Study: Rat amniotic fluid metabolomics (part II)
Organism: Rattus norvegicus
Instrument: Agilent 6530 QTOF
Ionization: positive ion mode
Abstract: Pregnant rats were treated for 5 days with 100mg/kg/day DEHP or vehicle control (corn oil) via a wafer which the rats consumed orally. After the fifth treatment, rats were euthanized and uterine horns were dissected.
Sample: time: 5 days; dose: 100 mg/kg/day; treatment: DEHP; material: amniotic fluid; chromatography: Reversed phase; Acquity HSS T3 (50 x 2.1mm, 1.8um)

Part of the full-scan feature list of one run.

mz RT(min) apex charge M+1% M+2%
319.204 23.79 1.9e3 - - -
318.947 23.79 2.7e3 - - -
364.256 23.80 4.4e3 2 37 -
408.748 23.80 3.5e3 2 49 -
449.370 23.80 3.1e3 - - -
423.342 23.80 1.9e3 - - -
423.252 23.80 1.9e3 - - -
379.261 23.81 7.1e3 2 52 -
689.560 23.81 5.2e3 - - -
778.538 23.81 3.8e3 1 49 -
395.225 23.81 2.5e3 - - -
690.577 23.81 2.4e3 - - -
478.422 23.81 2.1e3 - - -
263.682 23.82 1.1e4 2 34 -
719.572 23.82 8.3e3 1 43 -
243.169 23.82 6.9e3 2 35 -
531.336 23.82 5.8e3 - - -
485.346 23.82 2.1e3 - - -
234.165 23.82 2.0e3 - - -
210.153 23.83 3.9e3 - - -
370.355 23.83 3.7e3 - - -
392.312 23.83 2.9e3 - - -
318.268 23.83 2.9e3 - - -
169.124 23.84 8.2e3 2 20 -
425.340 23.84 2.3e3 - - -
569.385 23.85 6.4e3 1 34 -
502.216 23.85 3.8e3 1 29 -
158.996 23.85 2.5e3 - - -
419.351 23.85 2.3e3 - - -
776.521 23.86 6.6e3 1 41 -
309.207 23.86 2.6e3 - - -
467.207 23.86 2.0e3 - - -
647.375 23.86 2.0e3 - - -
700.576 23.87 4.8e3 - - -
369.764 23.88 7.4e3 2 51 -
304.942 23.88 2.7e3 - - -
127.957 23.89 1.0e4 - - -
762.510 23.89 2.7e3 1 51 -
733.549 23.89 2.4e3 - - -
133.972 23.89 2.0e3 - - -
